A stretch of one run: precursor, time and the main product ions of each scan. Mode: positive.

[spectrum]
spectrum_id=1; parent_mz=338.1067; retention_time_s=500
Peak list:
105.0665 : 21;
109.0953 : 22;
137.0903 : 17;
137.1054 : 20;
144.0966 : 18;
150.0885 : 63;
152.1038 : 58;
164.1043 : 17;
165.0862 : 17;
178.1163 : 21;
182.1102 : 17;
194.0763 : 57;
195.0866 : 146;
209.0961 : 17;
224.1248 : 999;
224.2161 : 17;
225.1284 : 137;
336.2552 : 79

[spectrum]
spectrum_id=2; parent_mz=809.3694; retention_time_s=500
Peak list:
177.1114 : 13;
249.1387 : 14;
290.2226 : 13;
323.8593 : 17;
326.1734 : 17;
337.0986 : 155;
338.1059 : 49;
365.1316 : 19;
365.1887 : 18;
439.1946 : 24;
446.2178 : 14;
493.2724 : 15;
495.2551 : 999;
495.3526 : 13;
496.2600 : 234;
497.2541 : 42;
497.3027 : 17;
497.3496 : 18

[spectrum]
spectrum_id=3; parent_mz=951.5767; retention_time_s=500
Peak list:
133.0857 : 52;
147.0738 : 56;
163.0733 : 100;
177.1100 : 75;
215.1270 : 50;
228.1257 : 52;
267.1619 : 51;
355.2419 : 64;
408.0155 : 66;
434.1964 : 61;
495.2546 : 91;
499.3730 : 54;
507.8784 : 62;
543.8594 : 64;
581.3167 : 51;
604.1659 : 57;
744.4855 : 56;
951.5782 : 999

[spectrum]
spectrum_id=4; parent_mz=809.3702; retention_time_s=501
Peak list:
149.0553 : 41;
184.0679 : 46;
337.1020 : 208;
338.1062 : 65;
365.1690 : 27;
365.1906 : 40;
393.1826 : 42;
416.2543 : 28;
439.1960 : 52;
469.2871 : 28;
479.3326 : 26;
495.2529 : 999;
496.2612 : 276;
497.2657 : 115;
497.3459 : 27;
553.3291 : 31;
805.5425 : 32;
807.5739 : 54

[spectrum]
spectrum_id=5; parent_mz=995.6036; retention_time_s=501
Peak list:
145.1226 : 56;
193.0964 : 55;
246.1472 : 49;
337.1067 : 110;
412.3662 : 62;
429.2686 : 55;
495.2505 : 65;
535.3070 : 49;
542.5579 : 62;
603.2702 : 51;
634.6800 : 62;
653.3660 : 50;
683.4066 : 65;
717.3380 : 52;
783.3953 : 49;
787.3395 : 51;
943.5646 : 51;
995.6081 : 999

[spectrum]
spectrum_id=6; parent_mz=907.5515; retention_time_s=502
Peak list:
143.1011 : 40;
217.1282 : 38;
260.2085 : 61;
337.0997 : 38;
411.3511 : 60;
421.2131 : 37;
455.2411 : 42;
547.3267 : 41;
565.2949 : 70;
591.3007 : 45;
592.3176 : 45;
597.2768 : 66;
718.8078 : 41;
742.3289 : 38;
817.4601 : 39;
866.4424 : 45;
905.5506 : 42;
907.5477 : 999

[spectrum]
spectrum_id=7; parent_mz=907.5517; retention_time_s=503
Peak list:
177.1111 : 71;
299.1682 : 47;
335.2150 : 80;
337.1014 : 55;
338.1136 : 51;
343.8368 : 47;
466.1325 : 48;
508.7901 : 49;
521.5911 : 48;
547.3351 : 46;
583.2779 : 47;
591.3453 : 48;
591.3743 : 53;
597.2675 : 108;
612.3144 : 53;
627.3242 : 47;
905.5693 : 49;
907.5463 : 999

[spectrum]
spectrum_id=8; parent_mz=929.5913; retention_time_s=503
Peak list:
133.0830 : 61;
185.1867 : 73;
337.1017 : 181;
436.2293 : 58;
497.2696 : 67;
499.3776 : 45;
500.3790 : 46;
547.8743 : 48;
615.4232 : 71;
675.6132 : 46;
686.5671 : 50;
829.3940 : 48;
867.4244 : 46;
908.6166 : 119;
909.6101 : 93;
926.6265 : 45;
927.4608 : 181;
929.5966 : 999

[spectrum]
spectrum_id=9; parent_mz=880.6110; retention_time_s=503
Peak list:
133.0823 : 264;
141.1605 : 210;
177.1082 : 175;
230.2146 : 124;
273.2372 : 158;
301.1031 : 147;
365.1378 : 132;
413.3793 : 115;
454.9366 : 123;
481.3167 : 117;
537.2895 : 141;
552.3405 : 111;
567.3197 : 145;
863.5859 : 999;
864.5928 : 452;
865.5820 : 178;
877.5333 : 173;
878.6590 : 133

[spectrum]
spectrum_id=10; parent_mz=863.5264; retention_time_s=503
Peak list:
177.1048 : 35;
273.1919 : 34;
305.1469 : 35;
315.7617 : 45;
337.1085 : 85;
391.1734 : 38;
408.8831 : 46;
493.2281 : 35;
519.2783 : 43;
549.2743 : 63;
551.2548 : 35;
603.5471 : 38;
616.4239 : 36;
644.7279 : 49;
667.6260 : 35;
743.4715 : 34;
826.5180 : 41;
863.5215 : 999

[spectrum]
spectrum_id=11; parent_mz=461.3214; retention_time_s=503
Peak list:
109.0602 : 54;
131.0828 : 54;
147.1147 : 59;
153.0909 : 56;
159.1147 : 74;
171.0979 : 68;
187.1479 : 60;
191.0233 : 58;
215.1861 : 53;
227.1785 : 129;
251.1796 : 84;
293.1275 : 58;
364.3207 : 61;
379.3343 : 62;
458.3471 : 202;
459.3147 : 97;
459.3512 : 116;
461.3204 : 999

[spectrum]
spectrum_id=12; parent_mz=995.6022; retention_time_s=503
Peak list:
140.0720 : 87;
143.0993 : 72;
159.0749 : 72;
177.1211 : 72;
217.1069 : 76;
218.9165 : 77;
223.1375 : 72;
226.9554 : 95;
385.7277 : 73;
485.3411 : 74;
488.0563 : 107;
510.2439 : 76;
562.2766 : 85;
586.2892 : 73;
602.6279 : 76;
697.8994 : 74;
820.0154 : 156;
995.5978 : 999

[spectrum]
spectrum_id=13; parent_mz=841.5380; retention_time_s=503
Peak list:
256.0985 : 50;
286.1924 : 46;
365.1362 : 166;
366.1344 : 59;
369.2963 : 68;
495.2606 : 80;
496.2515 : 81;
497.2713 : 320;
498.2663 : 54;
499.2903 : 51;
499.3811 : 62;
520.1812 : 47;
527.2748 : 73;
781.4014 : 50;
820.5466 : 46;
839.4359 : 56;
839.5624 : 53;
841.5390 : 999

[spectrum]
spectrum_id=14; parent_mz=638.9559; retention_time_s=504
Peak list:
117.0875 : 215;
137.0952 : 61;
157.1166 : 105;
175.1310 : 409;
176.1347 : 74;
186.1211 : 77;
215.1392 : 59;
233.1729 : 180;
291.2147 : 63;
325.1960 : 912;
326.2025 : 110;
337.1021 : 999;
338.1056 : 142;
387.2337 : 52;
448.2968 : 59;
505.3295 : 60;
564.3832 : 59;
637.4196 : 102

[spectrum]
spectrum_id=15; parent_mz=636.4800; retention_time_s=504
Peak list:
99.0767 : 60;
117.0863 : 308;
157.1217 : 65;
175.1306 : 322;
186.1194 : 69;
193.1408 : 60;
233.1741 : 259;
234.1763 : 93;
261.1116 : 71;
291.2089 : 79;
325.1967 : 999;
326.2003 : 126;
331.2011 : 86;
337.1036 : 814;
338.1075 : 119;
389.2480 : 132;
447.3090 : 64;
633.4510 : 63

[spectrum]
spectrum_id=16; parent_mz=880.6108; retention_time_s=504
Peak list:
133.0791 : 110;
227.1300 : 197;
229.2139 : 290;
273.2386 : 166;
301.1054 : 105;
415.2356 : 107;
415.2627 : 133;
431.1142 : 130;
459.2691 : 156;
493.2195 : 118;
536.2887 : 112;
537.2994 : 106;
547.3124 : 104;
863.5883 : 999;
864.5756 : 329;
864.6077 : 352;
877.5568 : 131;
878.5322 : 107

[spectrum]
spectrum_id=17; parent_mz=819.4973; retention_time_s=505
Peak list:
117.0863 : 43;
123.0759 : 46;
149.0588 : 56;
177.1118 : 44;
184.0723 : 54;
213.0536 : 49;
215.1425 : 48;
277.2147 : 80;
331.2396 : 54;
344.3535 : 67;
357.8733 : 52;
365.1364 : 71;
366.1385 : 55;
397.2937 : 68;
477.3352 : 89;
548.3881 : 50;
817.4698 : 43;
819.4980 : 999

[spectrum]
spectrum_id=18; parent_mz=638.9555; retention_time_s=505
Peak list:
115.0713 : 111;
117.0873 : 207;
175.1287 : 159;
204.1465 : 50;
215.1583 : 50;
233.1725 : 292;
244.1588 : 56;
291.2122 : 82;
325.1958 : 999;
326.1980 : 177;
331.2065 : 78;
337.1027 : 833;
338.1082 : 129;
349.2589 : 45;
389.2560 : 116;
465.3397 : 45;
505.3474 : 60;
563.3717 : 57

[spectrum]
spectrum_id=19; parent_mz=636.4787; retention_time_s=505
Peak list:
108.0797 : 51;
115.0685 : 57;
117.0863 : 164;
175.1297 : 370;
186.1227 : 102;
215.1381 : 56;
233.1706 : 268;
291.2160 : 198;
292.2136 : 84;
325.1955 : 785;
326.1980 : 54;
337.1026 : 999;
338.1039 : 89;
395.2104 : 56;
541.4001 : 69;
621.4146 : 85;
633.4728 : 57;
634.4691 : 95

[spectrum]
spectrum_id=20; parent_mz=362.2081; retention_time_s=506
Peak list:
77.0321 : 54;
91.0475 : 78;
92.0539 : 44;
105.0289 : 999;
106.0306 : 161;
161.0353 : 34;
161.0782 : 33;
163.0721 : 323;
164.0778 : 49;
178.0721 : 60;
187.0375 : 45;
203.0740 : 37;
204.0791 : 218;
206.0954 : 33;
232.0715 : 391;
233.0692 : 54;
250.0838 : 82;
268.3008 : 66

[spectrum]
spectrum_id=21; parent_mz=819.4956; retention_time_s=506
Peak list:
83.0328 : 32;
177.1262 : 39;
227.1234 : 29;
237.1540 : 31;
283.2098 : 34;
291.2064 : 33;
293.1678 : 46;
365.1339 : 63;
376.7736 : 37;
403.7130 : 56;
409.2566 : 28;
454.3434 : 41;
475.2662 : 29;
477.3301 : 37;
495.2587 : 39;
609.3150 : 30;
698.4533 : 36;
819.4965 : 999

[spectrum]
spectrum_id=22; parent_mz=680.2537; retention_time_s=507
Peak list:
99.0762 : 12;
176.0886 : 12;
262.9963 : 13;
337.1021 : 475;
338.1041 : 103;
365.1339 : 999;
366.1369 : 220;
367.1414 : 29;
369.2284 : 11;
369.2787 : 15;
458.1240 : 12;
515.4188 : 18;
555.1935 : 11;
677.2302 : 94;
678.2365 : 60

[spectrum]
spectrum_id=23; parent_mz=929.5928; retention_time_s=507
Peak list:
280.2870 : 61;
309.1992 : 62;
385.1343 : 66;
459.3111 : 75;
460.9904 : 75;
461.9307 : 64;
489.3521 : 62;
490.3570 : 68;
509.2430 : 66;
579.3300 : 77;
601.3070 : 139;
615.2852 : 105;
616.2864 : 86;
617.3734 : 81;
908.6199 : 115;
909.6175 : 152;
927.4664 : 133;
929.5927 : 999

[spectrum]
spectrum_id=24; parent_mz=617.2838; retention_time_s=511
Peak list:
124.9964 : 51;
127.1077 : 52;
133.1066 : 64;
137.0950 : 51;
211.0914 : 68;
235.0006 : 51;
285.2157 : 55;
337.1161 : 71;
401.2799 : 105;
407.2499 : 82;
525.3069 : 69;
526.3693 : 56;
543.1993 : 86;
580.4197 : 54;
614.4402 : 116;
615.2948 : 76;
615.4244 : 395;
617.2798 : 999

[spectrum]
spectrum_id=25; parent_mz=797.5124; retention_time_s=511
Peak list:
163.1446 : 40;
217.1035 : 54;
243.1641 : 38;
337.1052 : 158;
338.1116 : 43;
401.2872 : 30;
425.2206 : 29;
481.2751 : 999;
481.3881 : 31;
482.2783 : 459;
483.2797 : 104;
483.3751 : 63;
484.3756 : 29;
600.5764 : 28;
601.3104 : 161;
602.3115 : 71;
618.5881 : 39;
797.5110 : 508

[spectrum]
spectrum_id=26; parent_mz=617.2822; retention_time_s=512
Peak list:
133.0807 : 952;
136.9360 : 223;
169.0210 : 272;
198.9956 : 336;
203.0518 : 683;
209.1475 : 241;
269.1289 : 309;
337.1098 : 225;
371.1396 : 256;
408.2296 : 245;
411.3605 : 420;
459.2698 : 241;
481.2905 : 285;
487.1770 : 289;
505.1833 : 486;
561.2394 : 225;
614.4265 : 577;
615.4293 : 999

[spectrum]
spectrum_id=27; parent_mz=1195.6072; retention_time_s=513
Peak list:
174.0808 : 27;
318.6685 : 19;
327.2119 : 20;
354.0734 : 21;
421.8825 : 21;
505.2537 : 23;
580.3245 : 23;
601.3078 : 212;
602.3080 : 40;
611.6329 : 21;
617.2860 : 999;
618.2924 : 216;
619.2823 : 154;
620.2878 : 24;
621.4062 : 21;
631.4052 : 24;
1005.9856 : 20;
1048.4156 : 22

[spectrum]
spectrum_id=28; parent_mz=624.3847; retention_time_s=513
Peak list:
152.9890 : 79;
155.1081 : 76;
180.9864 : 147;
198.9920 : 98;
234.9913 : 115;
237.0504 : 96;
244.9800 : 73;
262.9931 : 999;
263.9958 : 165;
293.1155 : 85;
319.0533 : 228;
325.1936 : 70;
337.0610 : 143;
376.1205 : 115;
401.2777 : 70;
449.2057 : 94;
580.3395 : 103;
621.4066 : 152

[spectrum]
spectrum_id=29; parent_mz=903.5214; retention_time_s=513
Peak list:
258.1991 : 16;
277.2191 : 24;
337.1030 : 21;
365.1232 : 18;
376.2136 : 16;
382.2437 : 21;
481.2745 : 25;
527.2284 : 19;
563.3537 : 19;
591.3129 : 25;
601.3093 : 999;
602.3136 : 325;
603.3220 : 41;
604.3120 : 22;
665.0076 : 16;
899.5765 : 29;
900.5744 : 22;
901.5411 : 27

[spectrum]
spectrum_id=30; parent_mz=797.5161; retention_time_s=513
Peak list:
190.1098 : 22;
262.2496 : 39;
337.1020 : 261;
338.1024 : 72;
367.1166 : 25;
425.2183 : 18;
457.3253 : 25;
481.2742 : 999;
481.3683 : 19;
482.2782 : 399;
483.2784 : 36;
483.3797 : 143;
485.2866 : 19;
495.2411 : 18;
601.3241 : 23;
795.5304 : 30;
795.5937 : 21;
797.5128 : 318

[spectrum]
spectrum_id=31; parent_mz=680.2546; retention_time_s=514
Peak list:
92.0633 : 13;
177.1097 : 20;
180.9873 : 16;
184.0650 : 21;
189.1044 : 12;
199.0064 : 18;
243.0928 : 16;
262.9931 : 24;
337.1029 : 507;
338.1041 : 115;
339.1087 : 19;
365.1343 : 999;
365.2294 : 14;
366.1368 : 223;
367.1393 : 63;
613.4010 : 20;
677.4100 : 14;
677.4554 : 16

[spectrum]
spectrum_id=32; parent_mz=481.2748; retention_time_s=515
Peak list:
121.0618 : 260;
123.1082 : 249;
132.9812 : 131;
133.1033 : 139;
150.1258 : 156;
177.1231 : 140;
189.1550 : 148;
195.1749 : 161;
207.1037 : 141;
367.1279 : 233;
423.1964 : 509;
424.1970 : 200;
425.2090 : 229;
426.2062 : 156;
444.3503 : 144;
479.2603 : 741;
479.3116 : 223;
481.2722 : 999

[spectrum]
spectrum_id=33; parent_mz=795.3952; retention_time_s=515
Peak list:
133.0832 : 78;
185.1876 : 49;
217.1024 : 55;
337.1038 : 999;
338.1060 : 257;
449.2520 : 57;
459.2667 : 69;
460.2843 : 52;
479.2641 : 473;
480.2639 : 83;
481.2757 : 879;
482.2830 : 174;
483.3768 : 361;
484.3831 : 49;
579.3167 : 59;
618.5748 : 62;
775.5272 : 104;
776.5356 : 124

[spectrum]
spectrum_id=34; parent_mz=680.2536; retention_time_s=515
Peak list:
109.0984 : 13;
113.0545 : 11;
133.0853 : 13;
243.0939 : 19;
278.2443 : 19;
294.2101 : 10;
337.1031 : 455;
338.1031 : 81;
339.1043 : 13;
351.0396 : 11;
365.1352 : 999;
366.1374 : 245;
367.1422 : 21;
613.4308 : 11;
678.5275 : 12

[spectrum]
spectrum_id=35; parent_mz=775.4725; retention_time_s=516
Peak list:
109.1271 : 43;
133.0840 : 70;
155.1026 : 45;
163.1077 : 51;
177.1071 : 45;
179.1020 : 46;
284.2631 : 45;
365.1337 : 60;
435.2170 : 92;
438.3774 : 44;
460.2209 : 45;
461.2414 : 51;
463.3019 : 46;
504.2954 : 48;
521.2408 : 50;
773.4672 : 65;
773.5046 : 77;
775.4719 : 999

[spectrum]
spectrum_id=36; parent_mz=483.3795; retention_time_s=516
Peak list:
138.0859 : 71;
140.0633 : 78;
142.0811 : 94;
149.0547 : 71;
164.9089 : 73;
165.1187 : 80;
179.1078 : 102;
209.1451 : 74;
235.1632 : 71;
306.1529 : 74;
337.0990 : 157;
403.3539 : 75;
425.1977 : 91;
465.3708 : 72;
480.3575 : 79;
481.2782 : 270;
481.3595 : 129;
483.3785 : 999

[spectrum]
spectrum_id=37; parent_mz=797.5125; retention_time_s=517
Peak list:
153.0896 : 60;
184.0708 : 68;
197.1211 : 68;
199.0961 : 66;
262.2443 : 129;
323.0798 : 90;
337.1046 : 434;
338.1113 : 90;
395.3638 : 60;
481.2762 : 647;
482.2758 : 261;
483.2992 : 100;
483.3757 : 883;
484.3881 : 177;
619.5877 : 86;
795.5569 : 58;
795.6016 : 115;
797.5114 : 999

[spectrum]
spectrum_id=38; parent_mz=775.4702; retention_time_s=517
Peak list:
171.0948 : 75;
184.0671 : 81;
299.2907 : 73;
301.1699 : 60;
337.1023 : 106;
341.4138 : 54;
365.1321 : 242;
435.2128 : 157;
436.2163 : 56;
461.3536 : 59;
463.3336 : 82;
468.3319 : 53;
581.2836 : 63;
638.4513 : 53;
713.3425 : 54;
773.3961 : 94;
773.4999 : 64;
775.4727 : 999

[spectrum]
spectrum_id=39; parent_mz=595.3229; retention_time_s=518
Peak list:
152.9922 : 239;
155.0679 : 155;
162.9754 : 359;
173.0800 : 187;
180.9862 : 999;
198.9985 : 190;
216.9898 : 148;
219.0067 : 155;
234.9958 : 167;
237.0466 : 322;
244.9854 : 130;
262.9917 : 994;
263.9948 : 178;
319.0513 : 167;
349.1735 : 156;
393.1299 : 147;
449.1843 : 158;
593.3270 : 122

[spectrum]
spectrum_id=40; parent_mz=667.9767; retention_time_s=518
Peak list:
99.0776 : 146;
115.0722 : 253;
117.0853 : 470;
175.1305 : 725;
176.1323 : 150;
233.1729 : 636;
255.1543 : 138;
283.2626 : 291;
291.2124 : 157;
325.1953 : 888;
331.2065 : 150;
365.1314 : 999;
366.1354 : 217;
447.2935 : 215;
505.3249 : 267;
563.3710 : 207;
665.4371 : 770;
666.4418 : 248

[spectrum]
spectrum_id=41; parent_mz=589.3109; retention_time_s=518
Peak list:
163.0486 : 282;
164.9267 : 171;
181.0634 : 203;
199.0915 : 106;
209.0556 : 999;
210.0561 : 184;
215.1235 : 135;
236.0473 : 113;
245.0991 : 156;
251.1029 : 114;
265.1205 : 438;
280.1502 : 111;
321.1756 : 107;
379.2067 : 111;
397.2239 : 309;
530.3462 : 107;
587.4365 : 210;
589.3096 : 699

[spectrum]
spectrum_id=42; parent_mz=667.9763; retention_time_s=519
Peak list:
117.0869 : 754;
175.1291 : 999;
233.1698 : 913;
244.1642 : 204;
283.2609 : 489;
291.2159 : 391;
325.1949 : 686;
331.2062 : 234;
337.0984 : 224;
365.1322 : 980;
366.1335 : 232;
389.2462 : 346;
445.2699 : 205;
505.3304 : 412;
563.3734 : 297;
621.4249 : 248;
665.4371 : 786;
666.4312 : 383

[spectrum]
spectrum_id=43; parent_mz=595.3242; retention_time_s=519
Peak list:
98.9792 : 106;
99.0044 : 274;
117.0148 : 128;
150.0623 : 103;
152.9906 : 166;
155.0696 : 205;
162.9752 : 180;
180.9864 : 999;
198.9952 : 378;
234.9954 : 156;
237.0521 : 159;
262.9922 : 445;
273.2270 : 114;
381.3484 : 128;
399.3615 : 117;
409.1256 : 260;
413.3838 : 107;
593.3323 : 120

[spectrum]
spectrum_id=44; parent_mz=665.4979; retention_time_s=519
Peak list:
108.0803 : 156;
117.0864 : 999;
135.0970 : 140;
143.0987 : 198;
157.1193 : 445;
159.1353 : 294;
175.1313 : 579;
233.1689 : 688;
291.2137 : 187;
309.2253 : 169;
325.1922 : 331;
337.1028 : 140;
365.1342 : 632;
366.1448 : 208;
389.2447 : 239;
447.2934 : 170;
465.3419 : 154;
502.4503 : 181

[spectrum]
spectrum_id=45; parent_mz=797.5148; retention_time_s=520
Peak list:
184.0661 : 94;
262.2458 : 145;
280.2620 : 109;
281.1989 : 91;
323.0812 : 108;
337.1046 : 204;
367.1196 : 99;
481.2789 : 148;
482.2910 : 131;
483.3715 : 196;
589.3028 : 80;
593.3405 : 85;
598.4523 : 78;
600.5645 : 86;
602.5923 : 100;
620.5948 : 87;
795.5618 : 84;
797.5071 : 999

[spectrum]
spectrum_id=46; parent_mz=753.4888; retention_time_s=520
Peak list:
137.0733 : 80;
168.9107 : 92;
309.2716 : 129;
323.0793 : 104;
401.2862 : 162;
402.2927 : 83;
423.2342 : 129;
436.2153 : 85;
437.2949 : 159;
438.3078 : 186;
463.2346 : 93;
483.3357 : 98;
588.4841 : 90;
633.4651 : 98;
652.6160 : 88;
751.4545 : 88;
751.5330 : 105;
753.4859 : 999

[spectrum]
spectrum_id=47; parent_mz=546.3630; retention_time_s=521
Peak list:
169.0444 : 78;
177.0524 : 217;
179.0667 : 126;
195.0622 : 143;
205.0463 : 79;
207.0620 : 216;
223.0574 : 526;
224.0603 : 78;
233.0415 : 93;
241.0686 : 144;
251.0519 : 999;
252.0555 : 215;
269.0627 : 268;
279.1203 : 169;
307.1149 : 96;
325.1235 : 104;
337.0981 : 133;
381.1872 : 71

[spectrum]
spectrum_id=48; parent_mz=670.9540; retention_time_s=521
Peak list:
117.0861 : 272;
157.1172 : 170;
175.1303 : 231;
233.1708 : 242;
291.2147 : 148;
313.1934 : 242;
325.1995 : 134;
331.2110 : 224;
365.1349 : 332;
366.1332 : 200;
389.2550 : 226;
447.2896 : 376;
505.3317 : 262;
561.3558 : 142;
563.3716 : 166;
621.4268 : 175;
667.9796 : 157;
670.9550 : 999

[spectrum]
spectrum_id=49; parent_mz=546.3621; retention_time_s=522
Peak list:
151.0716 : 66;
169.0446 : 62;
177.0515 : 212;
179.0670 : 216;
195.0636 : 84;
205.0476 : 83;
207.0619 : 205;
223.0565 : 621;
224.0614 : 105;
233.0414 : 57;
241.0683 : 125;
251.0519 : 999;
252.0553 : 158;
269.0618 : 281;
279.1198 : 73;
297.1290 : 50;
307.1149 : 64;
325.1264 : 138

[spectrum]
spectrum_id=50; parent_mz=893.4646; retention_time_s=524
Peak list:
223.0636 : 12;
306.1251 : 10;
358.2229 : 11;
365.1373 : 20;
549.3065 : 18;
551.2254 : 13;
551.3171 : 999;
551.4869 : 13;
552.3216 : 336;
553.3251 : 105;
585.2638 : 11;
776.4577 : 11;
877.5685 : 14;
877.6202 : 14;
878.6170 : 16;
889.6290 : 13;
890.5803 : 11;
891.5718 : 18

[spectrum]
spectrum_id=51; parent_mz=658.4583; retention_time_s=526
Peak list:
93.0654 : 44;
108.0824 : 42;
133.0815 : 67;
162.1772 : 50;
176.1329 : 40;
179.2001 : 41;
216.9266 : 40;
239.1349 : 52;
273.2178 : 42;
275.0847 : 64;
311.2849 : 45;
337.0984 : 43;
407.2938 : 50;
498.3080 : 39;
643.4487 : 53;
656.3674 : 46;
656.4443 : 53;
658.4536 : 999

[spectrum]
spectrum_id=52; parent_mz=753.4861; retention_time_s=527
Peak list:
99.0766 : 136;
100.1122 : 101;
109.0969 : 98;
133.0840 : 93;
182.1565 : 111;
251.1578 : 92;
280.2510 : 96;
293.2095 : 120;
309.2135 : 145;
311.2899 : 101;
337.1045 : 375;
365.1321 : 211;
393.2567 : 97;
399.2386 : 92;
474.2890 : 95;
503.2758 : 104;
751.5176 : 128;
753.4922 : 999

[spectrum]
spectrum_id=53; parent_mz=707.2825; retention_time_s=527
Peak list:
175.1440 : 39;
229.2162 : 37;
255.1630 : 33;
261.1054 : 36;
319.1137 : 33;
357.2573 : 43;
365.1329 : 999;
366.1342 : 244;
367.1366 : 49;
392.2497 : 47;
401.2795 : 75;
584.2465 : 37;
687.4857 : 120;
688.4788 : 40;
703.4733 : 70;
705.3647 : 60;
705.4000 : 72;
705.4548 : 73

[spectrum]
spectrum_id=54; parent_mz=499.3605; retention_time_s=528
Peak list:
121.0608 : 57;
125.0895 : 54;
149.1278 : 71;
164.9139 : 45;
167.0631 : 45;
190.1590 : 106;
211.1275 : 53;
245.1253 : 52;
261.1049 : 69;
313.2144 : 49;
341.1508 : 45;
381.2672 : 51;
455.3233 : 46;
465.3355 : 117;
479.3471 : 70;
496.3414 : 50;
497.3623 : 275;
499.3595 : 999

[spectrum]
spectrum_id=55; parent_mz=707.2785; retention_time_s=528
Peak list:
117.0865 : 65;
137.1288 : 43;
177.1108 : 38;
313.2385 : 48;
337.1024 : 86;
352.2311 : 35;
357.2584 : 113;
365.1335 : 999;
366.1373 : 137;
367.1433 : 44;
447.2885 : 43;
496.3314 : 38;
525.3513 : 40;
528.4371 : 47;
670.4545 : 37;
704.4863 : 45;
705.3852 : 129;
705.4816 : 100

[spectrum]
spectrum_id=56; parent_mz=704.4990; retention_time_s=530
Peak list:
115.0731 : 63;
117.0867 : 171;
157.1176 : 86;
163.0725 : 58;
233.1771 : 71;
337.1000 : 50;
365.1334 : 999;
366.1394 : 63;
448.2906 : 40;
505.3304 : 41;
532.3937 : 45;
564.3861 : 42;
616.4156 : 40;
621.4222 : 40;
687.4832 : 212;
688.4824 : 189;
701.4742 : 139;
702.4970 : 74

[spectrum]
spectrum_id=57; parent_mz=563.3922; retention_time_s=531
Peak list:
165.0859 : 83;
179.1815 : 29;
191.0681 : 30;
195.0392 : 29;
207.0961 : 180;
207.1318 : 550;
208.1374 : 67;
247.0829 : 27;
249.1384 : 63;
251.1210 : 108;
255.2261 : 43;
267.1555 : 74;
309.2765 : 999;
310.2817 : 191;
325.1968 : 60;
337.1047 : 31;
503.3696 : 29;
561.3904 : 37

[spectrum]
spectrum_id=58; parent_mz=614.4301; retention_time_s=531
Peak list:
89.0551 : 69;
99.0417 : 65;
164.9214 : 69;
177.1065 : 85;
189.1107 : 84;
201.1201 : 73;
203.0148 : 121;
209.1090 : 91;
243.1298 : 87;
317.1737 : 75;
337.1013 : 590;
338.1003 : 121;
343.1945 : 67;
396.3626 : 89;
561.2923 : 77;
599.4322 : 105;
612.3815 : 87;
614.4324 : 999

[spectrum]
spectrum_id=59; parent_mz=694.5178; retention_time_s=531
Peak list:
115.0709 : 117;
117.0866 : 199;
175.1307 : 468;
227.1243 : 165;
233.1725 : 290;
273.1850 : 135;
291.2178 : 167;
309.2750 : 999;
337.0997 : 267;
349.2539 : 130;
425.3111 : 139;
447.2833 : 137;
505.3393 : 181;
563.3824 : 118;
621.4122 : 125;
685.9925 : 128;
691.4479 : 155;
692.3745 : 116

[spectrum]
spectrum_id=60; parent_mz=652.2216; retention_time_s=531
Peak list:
309.2764 : 145;
310.2807 : 12;
337.1019 : 999;
338.1048 : 176;
339.1057 : 19;
349.1908 : 12;
649.3253 : 13;
650.4329 : 10

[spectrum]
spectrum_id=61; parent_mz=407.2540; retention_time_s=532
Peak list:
93.0998 : 66;
105.0629 : 57;
109.0036 : 57;
136.9962 : 999;
137.9980 : 140;
138.9988 : 82;
148.1053 : 57;
164.9904 : 954;
165.0434 : 93;
165.9944 : 92;
172.9914 : 68;
183.0002 : 98;
191.1030 : 68;
225.0367 : 62;
239.0695 : 66;
240.9672 : 64;
283.2655 : 114;
302.2356 : 72

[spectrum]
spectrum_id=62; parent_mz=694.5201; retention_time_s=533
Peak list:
117.0877 : 587;
157.1192 : 335;
175.1277 : 918;
176.1368 : 190;
233.1712 : 999;
291.2142 : 422;
292.2212 : 140;
302.2045 : 140;
309.2281 : 162;
337.1043 : 261;
350.2590 : 151;
367.2678 : 267;
389.2483 : 135;
447.2845 : 200;
483.3396 : 185;
563.3614 : 151;
621.4216 : 138;
691.3975 : 159

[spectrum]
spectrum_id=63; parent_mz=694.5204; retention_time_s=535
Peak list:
115.0714 : 194;
117.0867 : 999;
157.0980 : 171;
159.1365 : 229;
175.1301 : 879;
215.1413 : 249;
233.1726 : 802;
291.2160 : 385;
337.1003 : 468;
349.2579 : 231;
389.2463 : 285;
407.2935 : 414;
447.2945 : 251;
465.3409 : 231;
505.3290 : 417;
563.3815 : 333;
564.3940 : 192;
679.4592 : 230

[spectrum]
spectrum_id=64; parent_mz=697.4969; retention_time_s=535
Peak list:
117.0871 : 796;
118.0875 : 235;
157.1201 : 228;
175.1290 : 813;
233.1716 : 999;
291.2181 : 344;
349.0518 : 269;
367.0648 : 529;
367.2625 : 207;
389.2496 : 185;
423.1313 : 622;
425.3094 : 184;
447.2907 : 451;
479.1843 : 200;
505.3292 : 189;
523.3707 : 155;
621.4128 : 160;
679.4671 : 176

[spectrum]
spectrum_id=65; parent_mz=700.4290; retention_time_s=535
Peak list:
117.0867 : 456;
175.1302 : 421;
233.1762 : 160;
249.0763 : 155;
275.0590 : 196;
331.0447 : 196;
349.0547 : 999;
350.0576 : 298;
351.0674 : 257;
367.0660 : 862;
369.0801 : 245;
389.2514 : 465;
423.1255 : 213;
447.2926 : 451;
479.1914 : 220;
505.3459 : 247;
563.3761 : 266;
621.4213 : 360

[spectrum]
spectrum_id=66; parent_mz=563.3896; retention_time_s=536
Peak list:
107.0774 : 52;
121.0993 : 49;
135.1139 : 66;
165.0809 : 123;
207.0968 : 313;
207.1319 : 999;
233.1088 : 50;
249.1385 : 67;
251.1210 : 205;
261.1122 : 67;
267.1504 : 153;
306.8502 : 63;
309.2753 : 455;
310.2800 : 143;
325.2004 : 66;
337.1063 : 96;
447.2566 : 57;
547.3264 : 51

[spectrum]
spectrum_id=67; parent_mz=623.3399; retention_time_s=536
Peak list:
133.1004 : 94;
145.0913 : 63;
151.1213 : 61;
184.0696 : 87;
187.1409 : 60;
215.1219 : 80;
243.2033 : 61;
313.2292 : 85;
314.2343 : 69;
337.1107 : 60;
357.2583 : 169;
481.3737 : 57;
487.3885 : 59;
521.2684 : 91;
567.2763 : 76;
620.4564 : 73;
621.4058 : 999;
623.3374 : 446

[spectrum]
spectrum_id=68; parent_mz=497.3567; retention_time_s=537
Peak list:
98.9767 : 534;
140.0710 : 391;
149.1283 : 702;
151.1044 : 435;
155.0638 : 405;
167.0649 : 420;
171.1321 : 549;
179.1029 : 999;
190.0980 : 440;
198.9922 : 559;
201.1648 : 509;
217.1831 : 549;
230.0847 : 500;
263.2713 : 480;
332.2623 : 524;
380.7047 : 519;
413.2952 : 415;
478.3611 : 420

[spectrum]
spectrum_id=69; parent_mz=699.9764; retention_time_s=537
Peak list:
117.0854 : 611;
175.1315 : 440;
233.1717 : 531;
291.2112 : 497;
337.1070 : 264;
367.0683 : 578;
369.0766 : 624;
389.2552 : 271;
423.1215 : 697;
425.1392 : 294;
447.2937 : 544;
479.1897 : 572;
505.3341 : 335;
553.2616 : 624;
563.3812 : 251;
611.3326 : 286;
679.4587 : 263;
699.9769 : 999

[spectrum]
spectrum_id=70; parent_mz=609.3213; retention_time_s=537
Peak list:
181.0096 : 52;
259.1590 : 76;
271.0076 : 66;
309.2749 : 325;
310.2795 : 119;
311.2816 : 68;
327.2261 : 439;
349.1318 : 65;
395.3639 : 189;
405.1847 : 56;
413.3817 : 118;
479.2575 : 92;
507.2708 : 55;
553.2576 : 307;
554.2593 : 81;
607.4039 : 73;
607.4531 : 77;
609.3245 : 999

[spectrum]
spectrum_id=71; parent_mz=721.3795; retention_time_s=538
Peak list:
107.0517 : 59;
109.0977 : 57;
194.1157 : 64;
223.1238 : 66;
337.0994 : 57;
385.1000 : 52;
422.9824 : 56;
529.3532 : 60;
591.2384 : 64;
609.2505 : 53;
621.3195 : 83;
629.3736 : 90;
665.3171 : 109;
674.4532 : 55;
717.4570 : 93;
718.4581 : 108;
719.4598 : 115;
721.3776 : 999

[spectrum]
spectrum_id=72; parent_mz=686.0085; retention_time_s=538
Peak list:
115.0721 : 347;
117.0877 : 741;
133.0780 : 335;
157.1186 : 517;
175.1438 : 527;
177.1074 : 427;
221.1362 : 366;
233.1726 : 999;
277.2162 : 347;
335.2546 : 449;
337.1024 : 351;
337.2704 : 361;
351.0725 : 551;
425.1481 : 439;
426.1653 : 344;
507.3498 : 339;
509.3993 : 380;
683.4387 : 624

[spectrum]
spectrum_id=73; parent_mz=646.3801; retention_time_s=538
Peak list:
135.1121 : 188;
149.0549 : 168;
167.0650 : 125;
184.0720 : 129;
223.0210 : 140;
239.0124 : 110;
249.9991 : 106;
267.0076 : 225;
277.1043 : 105;
295.0093 : 187;
311.0014 : 108;
313.0174 : 614;
331.0304 : 241;
337.0995 : 439;
369.0829 : 132;
643.3947 : 999;
644.4041 : 460;
644.4717 : 181

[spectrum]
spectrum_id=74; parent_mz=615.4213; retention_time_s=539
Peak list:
91.0637 : 51;
153.1263 : 46;
210.0714 : 40;
219.1749 : 37;
248.9980 : 76;
285.0111 : 61;
285.1459 : 41;
317.1673 : 91;
319.1790 : 76;
323.1447 : 56;
342.2210 : 37;
358.2578 : 43;
397.3661 : 37;
595.5586 : 41;
612.4089 : 36;
613.3574 : 74;
613.3980 : 81;
615.4187 : 999

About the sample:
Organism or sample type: Homo sapiens
MS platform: maXis
Study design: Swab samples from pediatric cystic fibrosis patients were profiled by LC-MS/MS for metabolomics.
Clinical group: pediatric cystic fibrosis
Method: maXis LC-MS/MS
Title: Pediatric CF samples
Tags: Cystic fibrosis, pediatric
